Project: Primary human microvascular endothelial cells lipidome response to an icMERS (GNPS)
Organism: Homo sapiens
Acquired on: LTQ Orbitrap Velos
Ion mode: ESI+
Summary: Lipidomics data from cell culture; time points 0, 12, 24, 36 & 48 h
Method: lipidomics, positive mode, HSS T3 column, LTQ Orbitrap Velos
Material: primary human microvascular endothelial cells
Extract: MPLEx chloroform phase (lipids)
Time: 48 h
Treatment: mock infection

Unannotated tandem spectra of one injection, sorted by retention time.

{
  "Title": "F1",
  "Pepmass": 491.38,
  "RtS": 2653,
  "mz": [137.1771,207.1911,347.1965,378.4357,394.4091,417.4309,431.5001,433.5301,434.4575,435.4062,445.5391,446.4382,473.4839,474.5090],
  "y": [2.5,2.8,2.4,5.2,4.3,5.3,8.3,5.5,12.0,7.3,2.6,2.8,100.0,10.2]
}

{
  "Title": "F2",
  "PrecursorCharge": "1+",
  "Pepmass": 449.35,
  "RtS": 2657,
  "mz": [85.1151,99.1034,123.1145,141.0896,142.1209,151.0420,289.2475,290.1721,291.1495,307.1750,308.1673,309.1822,391.3765,431.4610],
  "y": [28.0,20.6,13.2,57.6,43.9,10.0,12.3,30.6,41.7,10.5,42.0,51.6,10.6,100.0]
}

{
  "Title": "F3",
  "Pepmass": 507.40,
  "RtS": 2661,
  "mz": [183.2005,225.1247,405.4557,409.3292,443.5153,448.3771,449.5456,451.4121,461.5124,462.5023,471.4928,477.4959,489.4808,490.5089],
  "y": [3.4,1.6,2.3,2.0,2.0,2.7,2.6,8.4,5.4,1.7,9.8,2.2,100.0,6.4]
}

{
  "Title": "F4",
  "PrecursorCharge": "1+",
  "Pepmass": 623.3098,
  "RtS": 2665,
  "mz": [95.0850,97.1006,109.1009,111.1163,123.1165,227.2000,228.2030,267.2671,309.2784,322.0130,399.1349,455.1966,511.2592,567.3213],
  "y": [6.9,3.4,4.7,2.0,2.8,4.0,2.3,2.7,2.9,10.3,9.6,62.6,100.0,27.6]
}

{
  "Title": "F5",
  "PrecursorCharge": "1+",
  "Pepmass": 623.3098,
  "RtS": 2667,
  "mz": [227.2408,249.2697,267.2173,321.9981,511.2155,565.8294,567.3149,568.0881,604.4627,605.6633,606.3126],
  "y": [1.9,1.4,17.5,8.9,10.5,1.3,100.0,1.7,3.3,11.1,34.4]
}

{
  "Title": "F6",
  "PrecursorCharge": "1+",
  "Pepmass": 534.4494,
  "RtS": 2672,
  "mz": [266.2948,294.2755,308.3301,447.3832,474.4574,478.5162,479.3124,488.3857,489.4730,490.3592,498.4421,499.3958,516.4796,517.3888],
  "y": [7.8,5.8,10.1,7.3,10.4,9.0,7.2,6.8,5.6,5.5,6.5,16.8,100.0,30.7]
}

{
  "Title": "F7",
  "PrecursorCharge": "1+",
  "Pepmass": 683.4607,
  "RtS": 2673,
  "mz": [309.3677,311.2664,370.4113,429.1166,571.4994,609.6469,620.6512,623.5365,627.5034,638.5634,648.4941,651.8181,665.6656,666.5347],
  "y": [9.9,13.3,100.0,11.7,12.7,9.6,10.8,11.1,16.9,8.8,13.2,14.0,61.6,28.5]
}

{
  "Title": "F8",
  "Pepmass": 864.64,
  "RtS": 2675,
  "mz": [199.2395,227.1507,255.1859,283.2810,284.3418,359.2453,463.2269,487.2755,509.1682,515.3509,679.5850,805.6348,846.4279,847.6061],
  "y": [2.0,66.7,100.0,4.4,1.2,1.1,3.0,3.0,3.6,4.2,4.4,1.1,4.3,34.6]
}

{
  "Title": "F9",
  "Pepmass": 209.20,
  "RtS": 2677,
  "mz": [113.1431,125.0998,135.1434,149.0326,151.1704,165.1301,167.1337,168.0426,181.1830,182.2158,191.0727],
  "y": [2.5,1.2,2.5,99.3,4.8,1.8,39.7,1.8,2.3,5.4,100.0]
}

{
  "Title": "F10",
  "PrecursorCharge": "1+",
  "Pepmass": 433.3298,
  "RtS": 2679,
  "mz": [85.0972,99.1159,127.1006,141.0936,149.0364,177.1709,195.1524,275.0807,289.1698,293.1440,307.2318,377.3070,397.3492,416.4474],
  "y": [33.6,15.8,55.2,74.0,40.1,3.1,12.2,100.0,78.4,21.3,23.7,2.1,1.8,2.7]
}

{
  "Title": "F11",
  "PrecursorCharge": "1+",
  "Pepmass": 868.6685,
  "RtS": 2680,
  "mz": [133.0859,199.1689,227.2001,255.2314,283.2622],
  "y": [1.0,4.1,98.0,100.0,3.6]
}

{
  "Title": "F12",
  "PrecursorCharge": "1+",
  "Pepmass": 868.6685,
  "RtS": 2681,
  "mz": [199.2565,227.1830,255.2339,271.2410,299.2584,315.3272,343.2761,359.4019,387.3428,683.7070,781.7532,839.0809,850.6838,851.7144],
  "y": [1.7,71.7,100.0,1.7,2.9,1.2,1.2,2.8,1.8,4.6,1.0,1.2,7.6,7.9]
}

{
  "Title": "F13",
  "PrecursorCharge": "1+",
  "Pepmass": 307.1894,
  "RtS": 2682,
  "mz": [56.9245,71.0794,85.1201,99.1019,123.1202,137.1033,141.0940,149.0121,167.0304,191.2351,193.1963,249.1888,251.1118,289.1048],
  "y": [3.5,9.4,28.4,9.6,1.3,2.1,30.1,100.0,43.2,2.1,2.0,1.7,13.1,25.9]
}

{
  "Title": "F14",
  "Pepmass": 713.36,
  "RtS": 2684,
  "mz": [184.0392,185.0453,530.6083,617.6909,639.7025,650.3793,653.7012,654.4941,655.3542,657.5453,678.3264,694.3860,695.6745,696.4339],
  "y": [86.9,6.4,6.7,2.6,3.0,4.4,4.4,44.9,4.8,7.5,4.3,4.7,42.9,100.0]
}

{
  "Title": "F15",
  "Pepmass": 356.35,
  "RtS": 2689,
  "mz": [227.2040,231.2215,256.2968,267.1651,282.2122,285.1672,296.1671,297.3499,300.3672,321.3164,327.6852,339.3427],
  "y": [1.7,1.2,1.9,1.3,1.3,2.4,4.3,2.5,10.4,1.4,3.7,100.0]
}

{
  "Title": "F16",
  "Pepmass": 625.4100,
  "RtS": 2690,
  "mz": [201.0057,251.0281,339.2714,341.1716,411.2919,503.3982,515.3259,517.3473,533.3163,568.3439,569.3117,606.8021,607.4243,608.3702],
  "y": [5.2,11.8,23.8,8.8,9.2,8.3,28.8,37.4,46.0,10.1,42.9,6.8,100.0,7.6]
}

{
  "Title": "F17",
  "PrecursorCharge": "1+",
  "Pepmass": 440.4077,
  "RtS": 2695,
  "mz": [102.0909,123.1165,184.1689,283.2625,300.2887,340.3199,366.3349,384.3455,440.4086],
  "y": [0.7,1.6,0.8,9.9,14.0,58.2,0.8,2.5,100.0]
}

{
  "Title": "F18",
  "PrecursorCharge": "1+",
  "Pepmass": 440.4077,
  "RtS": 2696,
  "mz": [283.2770,300.3031,340.3628,384.3892,422.4429,423.3817],
  "y": [13.5,19.6,100.0,7.8,3.9,3.8]
}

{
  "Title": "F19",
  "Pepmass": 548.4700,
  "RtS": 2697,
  "mz": [123.0782,348.3668,437.3490,460.1927,488.5780,490.4640,493.2139,502.5005,503.4753,512.5356,513.4939,516.4823,530.4569,531.4141],
  "y": [4.1,6.1,6.0,4.7,4.0,7.7,100.0,4.9,5.1,6.4,21.7,4.2,82.8,58.5]
}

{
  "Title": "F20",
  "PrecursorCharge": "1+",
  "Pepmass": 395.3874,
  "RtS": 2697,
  "mz": [95.0850,97.0641,97.1006,107.0852,109.1008,111.0797,111.1164,121.1007,123.1165,125.0956,135.1166,137.1322,149.1320,151.1477],
  "y": [39.5,8.0,34.9,19.1,100.0,8.1,29.9,26.1,46.3,24.4,16.7,20.5,36.3,28.5]
}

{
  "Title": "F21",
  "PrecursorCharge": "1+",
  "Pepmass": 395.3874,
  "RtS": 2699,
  "mz": [97.1156,109.0747,111.0480,123.1179,125.0994,149.1218,167.2110,191.1991,233.1611,319.3849,339.3209,359.3530,377.3662,378.2332],
  "y": [10.2,10.9,12.9,10.3,10.3,17.8,8.4,25.3,11.2,8.4,9.4,47.9,100.0,9.6]
}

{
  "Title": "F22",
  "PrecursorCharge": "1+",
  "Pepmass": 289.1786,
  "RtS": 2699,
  "mz": [106.0856,107.0897,112.0556,121.1011,149.0597,167.8246,217.2078,289.1763],
  "y": [78.1,35.1,26.5,59.1,34.7,27.8,31.8,100.0]
}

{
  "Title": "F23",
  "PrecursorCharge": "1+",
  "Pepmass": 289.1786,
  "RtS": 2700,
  "mz": [107.0669,137.0763,147.1681,149.1869,175.2089,179.1136,219.2624,228.2383,229.2130,254.1368,261.2842,271.2922,272.2216,273.1779],
  "y": [12.6,9.3,11.2,21.0,18.6,10.8,11.0,8.8,29.1,17.0,12.1,100.0,20.1,11.8]
}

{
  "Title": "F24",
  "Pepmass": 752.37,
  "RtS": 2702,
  "mz": [184.0789,284.2894,364.4296,392.2031,485.4376,508.5679,567.5533,689.6506,693.5250,694.5634,717.7130,732.7285,734.7690,735.7308],
  "y": [100.0,25.2,16.1,13.9,8.6,8.4,7.7,8.5,15.5,12.4,8.1,9.6,54.5,18.3]
}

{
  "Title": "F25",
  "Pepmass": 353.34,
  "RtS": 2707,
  "mz": [97.1301,109.1361,125.1554,149.1470,151.1580,193.2318,267.3165,283.2732,285.2939,297.2827,307.2548,311.1546,321.2824,335.3363],
  "y": [4.1,6.3,5.3,4.2,3.9,3.4,7.2,10.5,100.0,6.5,4.6,5.7,5.0,47.4]
}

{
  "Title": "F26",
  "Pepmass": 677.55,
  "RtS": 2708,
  "mz": [124.9998,184.0729,185.0764,186.0771],
  "y": [1.6,100.0,27.9,12.9]
}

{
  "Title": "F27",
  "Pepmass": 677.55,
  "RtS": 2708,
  "mz": [184.0547,185.0584,186.0488,555.4540,621.4145,659.5766,660.6472],
  "y": [100.0,20.4,9.1,6.5,6.7,12.1,1.5]
}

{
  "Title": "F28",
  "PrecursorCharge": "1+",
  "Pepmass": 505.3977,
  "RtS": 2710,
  "mz": [138.1282,235.2070,365.3611,391.4515,405.4915,447.3878,449.4768,459.4693,460.5306,469.5233,487.4272,488.4365,489.8943,497.0677],
  "y": [5.9,14.8,7.9,8.0,10.0,12.0,20.1,8.0,8.3,6.8,100.0,12.9,6.7,12.1]
}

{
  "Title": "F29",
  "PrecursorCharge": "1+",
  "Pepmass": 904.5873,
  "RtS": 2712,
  "mz": [314.3297,592.6033,598.9642,627.6635,645.6182,651.9578,718.6265,720.5811,730.7752,737.8099,786.0068,818.5615,886.8264,887.7983],
  "y": [19.2,12.0,17.3,25.8,12.8,13.1,15.8,13.1,16.3,13.5,16.8,24.9,100.0,61.6]
}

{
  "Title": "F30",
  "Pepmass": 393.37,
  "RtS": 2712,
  "mz": [95.0851,97.1007,109.1009,111.1165,113.0594,123.1166,137.1323,151.1479,165.1271,165.1636,179.1792,183.1377,375.3610,393.3695],
  "y": [57.4,35.7,79.3,37.6,29.9,79.8,100.0,47.1,31.2,35.6,29.1,80.1,50.8,78.2]
}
